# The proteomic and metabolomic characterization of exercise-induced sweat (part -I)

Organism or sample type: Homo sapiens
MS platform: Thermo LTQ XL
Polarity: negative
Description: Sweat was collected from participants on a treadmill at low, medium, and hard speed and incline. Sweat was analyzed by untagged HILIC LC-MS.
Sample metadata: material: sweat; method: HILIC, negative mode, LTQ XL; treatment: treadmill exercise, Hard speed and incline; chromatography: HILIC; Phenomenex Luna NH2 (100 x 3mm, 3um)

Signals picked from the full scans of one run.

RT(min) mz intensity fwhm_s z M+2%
2.89 137.036 3.6e4 5 - -
2.93 164.012 9.2e4 11 - -
2.95 340.111 3.1e4 2 - -
2.95 133.015 3.1e4 1 - -
2.98 137.036 4.6e4 5 - -
3.05 128.960 3.1e4 3 - -
3.09 186.804 2.9e4 3 - -
3.12 186.820 2.5e4 3 - -
3.14 137.036 3.9e4 9 - -
3.16 257.069 3.2e4 3 - -
3.19 128.960 3.2e4 2 - -
3.23 193.054 4.2e4 7 - -
3.25 247.041 5.9e4 13 - -
3.25 137.010 3.0e4 2 - -
3.26 257.070 5.5e4 11 - -
3.26 137.036 3.3e4 3 - -
3.27 100.961 5.3e4 13 - -
3.27 128.960 2.8e4 6 - -
3.29 154.058 7.0e4 7 - -
3.29 186.802 2.9e4 2 - -
3.36 186.801 3.3e4 2 - -
3.45 186.813 3.0e4 2 - -
3.51 193.054 3.0e4 2 - -
3.53 137.036 3.7e4 4 - -
3.61 137.036 2.8e4 4 - -
3.64 118.931 2.9e4 4 - -
3.70 129.963 8.1e4 21 - -
3.70 172.986 3.5e4 2 - -
3.72 215.068 4.0e4 2 - -
3.72 186.801 3.2e4 5 - -
3.74 296.883 1.2e5 20 - -
3.76 172.986 3.3e4 7 - -
3.77 128.960 3.6e6 27 - -
3.77 130.958 2.9e5 26 - -
3.78 380.842 4.7e4 4 - -
3.78 214.919 4.5e4 8 - -
3.83 118.931 4.6e4 12 - -
3.83 380.844 4.1e4 1 - -
3.84 186.806 3.4e4 3 - -
3.86 212.921 2.6e5 22 - -
3.89 186.810 3.3e4 3 - -
3.91 380.844 4.7e4 3 - -
3.93 118.931 3.6e4 4 - -
3.94 214.919 3.8e4 6 - -
3.97 186.804 2.8e4 1 - -
4.04 274.055 6.3e4 7 - -
4.19 212.923 3.9e4 4 - -
4.26 186.805 3.8e4 3 - -
4.27 212.922 2.4e4 2 - -
4.33 196.948 3.5e4 2 - -
4.38 102.957 5.0e4 8 - -
4.38 186.809 4.9e4 1 - -
4.41 128.960 4.8e4 4 - -
4.44 113.989 3.1e5 27 - -
4.44 181.977 7.3e4 5 - -
4.46 452.923 1.9e5 21 - -
4.46 186.800 5.2e4 3 - -
4.48 520.912 1.1e5 10 - -
4.48 112.996 6.1e4 1 - -
4.50 102.957 5.5e4 3 - -
4.51 249.965 6.0e4 11 - -
4.52 186.810 4.0e4 1 - -
4.53 114.990 1.3e5 19 - -
4.53 248.961 1.1e6 23 - -
4.53 384.936 2.5e5 19 - -
4.54 157.012 1.1e5 16 - -
4.54 112.986 1.4e7 27 - -
4.54 180.973 1.8e6 24 - -
4.58 316.948 5.1e5 24 - -
4.60 249.965 4.6e4 6 - -
4.60 102.957 3.7e4 1 - -
4.62 128.960 3.1e4 2 - -
4.64 112.997 7.8e4 8 - -
4.64 186.806 4.0e4 2 - -
4.68 112.973 4.5e4 5 - -
4.76 102.957 3.1e4 4 - -
4.77 112.997 4.2e4 2 - -
4.91 384.936 3.1e4 2 - -
4.93 128.036 3.1e4 4 - -
5.03 316.948 4.0e4 5 - -
5.11 128.960 9.0e4 29 - -
5.14 128.036 2.8e4 3 - -
5.33 121.030 2.7e4 1 - -
5.34 186.800 3.5e4 3 - -
5.37 248.961 2.7e4 4 - -
5.42 118.051 1.3e5 13 - -
5.43 257.070 5.7e4 5 - -
5.46 123.062 7.0e4 23 - -
5.49 129.056 2.7e4 2 - -
5.53 248.961 2.9e4 3 - -
5.53 129.056 2.9e4 1 - -
5.54 113.990 2.7e4 2 - -
5.65 113.989 2.3e4 1 - -
5.73 186.799 3.0e4 3 - -
5.74 172.023 1.6e5 5 - -
5.76 186.814 2.9e4 2 - -
5.76 104.036 1.8e6 5 1 -
5.76 108.043 2.4e5 4 - -
5.76 131.047 1.4e5 3 - -
5.78 231.060 5.6e4 4 - -
5.79 137.010 2.3e4 2 - -
5.83 186.799 2.9e4 1 - -
5.89 121.030 2.2e4 4 - -
5.90 257.070 4.2e4 4 - -
5.91 180.973 3.4e4 7 - -
5.97 186.827 3.0e4 1 - -
5.99 108.043 2.6e4 2 - -
6.03 121.030 3.1e4 3 - -
6.05 186.807 3.0e4 2 - -
6.05 180.973 2.3e4 3 - -
6.09 129.056 2.7e4 2 - -
6.12 121.030 2.9e4 1 - -
6.17 186.802 3.4e4 3 - -
6.17 128.036 2.5e4 3 - -
6.21 186.788 2.6e4 2 - -
6.22 174.041 2.9e4 1 - -
6.28 186.821 2.3e4 2 - -
6.29 129.056 2.5e4 2 - -
6.31 242.077 5.8e4 3 - -
6.31 174.089 2.2e6 3 1 -
6.31 131.083 1.9e5 2 - -
6.31 349.184 1.0e5 2 - -
6.32 220.094 1.1e5 2 - -
6.32 121.030 2.8e4 4 - -
6.37 121.030 3.3e4 2 - -
6.37 123.062 3.6e4 4 - -
6.39 175.072 5.1e4 4 - -
6.42 128.960 4.0e4 6 - -
6.45 128.036 1.6e5 2 - -
6.45 134.050 1.5e5 2 - -
6.45 151.057 7.6e4 2 - -
6.45 220.048 2.8e4 2 - -
6.46 152.060 1.8e6 2 - -
6.46 146.046 1.4e6 2 1 -
6.47 191.020 7.8e4 2 - -
6.49 128.960 3.9e4 13 - -
6.51 309.132 4.0e4 2 - -
6.51 222.051 4.1e4 5 - -
6.52 154.063 1.3e6 5 1 -
6.52 118.051 5.9e4 7 - -
6.53 162.070 2.6e4 2 - -
6.53 163.074 4.9e5 5 - -
6.59 129.056 2.0e4 1 - -
6.60 132.031 1.0e6 3 - -
6.60 136.038 5.2e4 2 - -
6.61 137.041 1.6e6 3 - -
6.61 133.034 4.8e4 3 - -
6.61 119.018 2.7e4 1 - -
6.62 186.799 2.9e4 2 - -
6.65 161.057 6.0e4 3 - -
6.65 131.047 3.7e4 2 - -
6.66 186.806 3.6e4 2 - -
6.66 121.030 3.1e4 4 - -
6.70 247.093 4.0e4 2 - -
6.73 196.923 3.7e4 1 - -
6.73 164.948 3.4e4 2 - -
6.73 194.928 4.0e5 2 - -
6.74 129.056 2.2e4 2 - -
6.76 191.021 4.0e4 1 - -
6.77 186.818 2.8e4 2 - -
6.79 118.051 4.0e4 11 - -
6.81 121.030 3.0e4 3 - -
6.81 137.042 2.7e4 3 - -
6.83 203.068 6.5e4 2 - -
6.83 128.036 3.7e4 3 - -
6.83 129.056 2.3e4 3 - -
6.85 233.079 5.2e4 2 - -
6.85 163.075 2.8e4 2 - -
6.90 121.030 3.3e4 1 - -
6.90 118.051 4.8e4 3 - -
6.91 186.798 2.8e4 1 - -
6.94 121.030 2.0e4 3 - -
6.96 129.056 2.3e4 2 - -
7.01 128.960 4.6e4 21 - -
7.04 118.051 2.7e4 3 - -
7.08 118.051 2.6e4 2 - -
7.11 186.819 2.5e4 2 - -
7.15 118.052 3.7e4 3 - -
7.16 104.036 1.1e5 3 - -
7.21 219.110 1.6e5 3 - -
7.21 183.113 6.7e5 3 - -
7.21 229.119 2.9e5 3 - -
7.22 173.105 4.1e5 3 1 -
7.22 247.031 3.5e5 3 - -
7.22 186.798 3.2e4 2 - -
7.23 124.020 3.3e4 2 - -
7.23 249.026 3.1e4 2 - -
7.27 121.030 2.4e4 3 - -
7.28 225.099 4.3e4 2 - -
7.35 121.030 2.0e4 3 - -
7.35 154.063 2.7e4 2 - -
7.35 129.056 2.6e4 3 - -
7.38 241.094 4.9e4 3 - -
7.39 186.798 2.9e4 2 - -
7.42 154.062 2.0e4 3 - -
7.44 283.106 1.0e5 2 - -
7.44 121.030 2.8e4 6 - -
7.45 118.051 2.1e4 3 - -
7.53 211.084 4.6e4 3 - -
7.57 121.030 2.2e4 1 - -
7.58 186.830 2.6e4 2 - -
7.61 186.807 3.3e4 2 - -
7.61 180.974 2.5e4 2 - -
7.75 121.030 2.8e4 3 - -
7.87 180.973 3.0e4 4 - -
7.91 121.030 2.9e4 3 - -
8.02 180.974 3.5e4 2 - -
8.02 118.051 2.0e4 2 - -
8.04 129.056 2.5e4 3 - -
8.08 180.973 2.1e4 2 - -
8.08 128.960 4.9e4 12 - -
8.10 118.051 2.1e4 1 - -
8.14 135.030 4.4e4 26 - -
8.14 186.802 3.3e4 2 - -
8.14 186.784 2.3e4 1 - -
8.17 114.989 4.1e4 7 - -
8.18 186.800 2.7e4 2 - -
8.19 158.979 2.2e5 7 - -
8.19 160.977 4.1e4 7 - -
8.21 186.804 2.9e4 2 - -
8.22 159.980 2.8e4 5 - -
8.26 121.030 3.2e4 7 - -
8.31 118.051 1.9e4 1 - -
8.32 129.056 2.0e4 3 - -
8.35 121.030 2.3e4 2 - -
8.36 186.809 2.8e4 1 - -
8.38 109.041 2.3e4 2 - -
8.41 121.030 3.1e4 2 - -
8.41 186.800 2.5e4 3 - -
8.44 121.030 2.2e4 3 - -
8.46 129.056 2.3e4 1 - -
8.47 158.978 1.9e4 3 - -
8.51 118.051 2.1e4 2 - -
8.52 186.798 2.9e4 1 - -
8.59 109.041 2.5e4 5 - -
8.61 121.030 3.3e4 14 - -
8.63 180.974 2.5e4 2 - -
8.67 109.041 1.9e4 1 - -
8.75 180.974 2.3e4 1 - -
8.76 109.041 1.9e4 2 - -
8.78 186.802 3.2e4 2 - -
8.85 128.053 1.9e4 2 - -
8.85 186.835 1.5e4 2 - -
8.91 109.041 2.2e4 2 - -
8.94 180.974 1.8e4 1 - -
8.96 104.036 6.7e4 2 - -
9.02 109.041 2.2e4 5 - -
9.03 121.030 2.6e4 7 - -
9.04 136.052 2.4e4 2 - -
9.05 186.811 2.8e4 2 - -
9.08 186.808 2.1e4 1 - -
9.11 109.041 2.0e4 3 - -
9.16 107.026 1.9e4 2 - -
9.16 129.056 1.9e4 2 - -
9.17 109.041 1.7e4 2 - -
9.20 136.053 2.2e4 1 - -
9.21 186.808 3.3e4 6 - -
9.25 135.030 3.7e4 19 - -
9.25 129.056 2.0e4 2 - -
9.26 107.025 1.8e4 3 - -
9.28 109.041 2.1e4 9 - -
9.30 129.056 2.2e4 1 - -
9.31 107.045 2.3e4 6 - -
9.31 166.015 1.7e4 2 - -
9.42 109.041 2.6e4 3 - -
9.47 136.052 2.0e4 2 - -
9.49 186.796 2.6e4 2 - -
9.50 109.041 2.1e4 3 - -
9.53 129.056 2.7e4 3 - -
9.53 107.026 1.9e4 4 - -
9.59 186.799 2.7e4 3 - -
9.60 136.052 1.9e4 2 - -
9.67 186.807 3.4e4 2 - -
9.69 107.025 2.0e4 4 - -
9.70 136.052 2.0e4 4 - -
9.74 107.045 2.0e4 3 - -
9.75 129.056 2.1e4 6 - -
9.78 121.030 2.3e4 2 - -
9.79 107.025 1.9e4 2 - -
9.79 136.053 2.2e4 3 - -
9.82 121.030 3.0e4 3 - -
9.85 109.041 3.0e4 4 - -
9.87 186.800 2.4e4 4 - -
9.87 100.961 1.9e4 3 - -
9.88 136.053 1.8e4 3 - -
9.89 186.811 2.4e4 2 - -
9.95 186.809 2.7e4 2 - -
9.98 186.827 2.2e4 2 - -
10.02 107.026 2.2e4 3 - -
10.04 107.025 2.6e4 1 - -
10.07 107.045 2.3e4 1 - -
10.08 136.052 3.0e4 8 - -
10.09 129.056 1.9e4 2 - -
10.13 100.961 2.9e4 1 - -
10.18 136.052 2.7e4 2 - -
10.21 107.025 1.9e4 2 - -
10.24 107.045 2.1e4 4 - -
10.24 129.056 2.9e4 3 - -
10.24 107.025 2.5e4 2 - -
10.27 136.052 2.8e4 4 - -
10.27 186.817 2.2e4 2 - -
10.29 134.036 2.1e4 3 - -
10.31 129.056 1.7e4 2 - -
10.34 186.801 2.4e4 2 - -
10.35 121.030 3.5e4 28 - -
10.36 174.956 2.2e4 1 - -
10.38 129.056 1.9e4 2 - -
10.40 174.956 2.1e4 1 - -
10.41 107.045 2.4e4 4 - -
10.43 186.803 2.7e4 3 - -
10.46 134.036 2.6e4 1 - -
10.46 122.037 2.0e4 2 - -
10.50 111.021 1.6e4 1 - -
10.50 186.804 2.8e4 1 - -
10.50 145.052 2.3e4 5 - -
10.51 129.057 2.6e4 1 - -
10.52 120.057 2.5e4 4 - -
10.53 134.037 2.7e4 2 - -
10.53 114.020 2.2e4 5 - -
10.61 120.057 1.9e4 3 - -
10.63 104.036 3.7e4 11 - -
10.64 114.020 2.4e4 5 - -
10.66 135.031 3.5e4 33 - -
10.66 121.030 2.9e4 9 - -
10.69 146.962 7.8e4 7 - -
10.69 178.949 3.8e4 9 - -
10.69 114.020 1.7e4 2 - -
10.70 174.957 1.8e6 13 - -
10.70 304.914 8.0e4 6 - -
10.70 134.036 2.1e4 4 - -
10.71 145.053 2.2e4 2 - -
10.71 122.037 2.3e4 4 - -
10.72 106.041 6.6e5 85 - -
10.73 135.030 3.8e4 5 - -
10.73 175.960 6.4e4 7 - -
10.74 130.967 4.1e4 10 - -
10.74 176.959 2.9e4 2 - -
10.76 134.037 4.1e4 2 - -
10.77 242.944 2.1e4 3 - -
10.78 186.814 1.9e4 2 - -
10.78 104.036 2.6e4 2 - -
10.82 128.960 3.3e4 2 - -
10.82 176.960 2.3e4 2 - -
10.82 114.020 1.9e4 5 - -
10.82 111.021 2.0e4 2 - -
10.84 104.036 2.5e4 2 - -
10.89 135.030 3.2e4 19 - -
10.90 130.967 2.3e4 3 - -
10.90 145.052 1.7e4 2 - -
10.90 122.036 1.6e4 1 - -
10.91 128.960 2.5e4 9 - -
10.92 186.796 2.5e4 1 - -
10.93 134.036 2.1e4 3 - -
10.93 114.020 2.7e4 7 - -
10.96 128.053 1.4e4 2 - -
10.96 122.037 2.6e4 2 - -
10.97 120.057 2.3e4 4 - -
11.00 145.053 2.4e4 1 - -
11.00 122.037 2.1e4 2 - -
11.01 134.037 2.7e4 2 - -
11.06 134.036 3.1e4 2 - -
11.06 114.020 2.9e4 7 - -
11.06 108.021 2.2e4 3 - -
11.06 120.057 1.9e4 2 - -
11.07 109.041 5.6e4 15 - -
11.07 104.036 2.1e4 5 - -
11.08 146.962 1.9e4 4 - -
11.09 125.036 1.7e4 3 - -
11.10 107.025 4.7e4 11 - -
11.12 122.037 2.2e4 1 - -
11.15 122.037 2.0e4 1 - -
11.19 135.031 2.4e4 3 - -
11.19 122.036 2.2e4 1 - -
11.22 122.037 2.4e4 5 - -
11.23 145.052 2.0e4 2 - -
11.25 104.036 3.3e4 4 - -
11.26 135.030 2.9e4 12 - -
11.33 111.020 2.0e4 1 - -
11.34 136.052 4.5e4 5 - -
11.34 114.020 3.5e4 6 - -
11.34 145.052 2.7e4 2 - -
11.35 186.811 2.0e4 2 - -
11.36 129.056 2.8e4 3 - -
11.38 134.037 3.1e4 20 - -
11.38 123.021 1.6e4 2 - -
11.39 108.021 1.6e4 2 - -
11.39 114.020 2.8e4 5 - -
11.39 122.036 2.6e4 6 - -
11.39 120.057 2.3e4 3 - -
11.41 145.053 1.6e4 1 - -
11.44 111.020 2.3e4 2 - -
11.45 134.036 3.3e4 7 - -
11.47 135.030 3.5e4 3 - -
11.47 122.037 3.1e4 2 - -
11.47 186.795 2.4e4 2 - -
11.48 125.036 1.8e4 7 - -
11.52 122.037 2.1e4 2 - -
11.53 145.053 2.0e4 2 - -
11.53 186.802 1.9e4 1 - -
11.55 107.045 4.1e4 15 - -
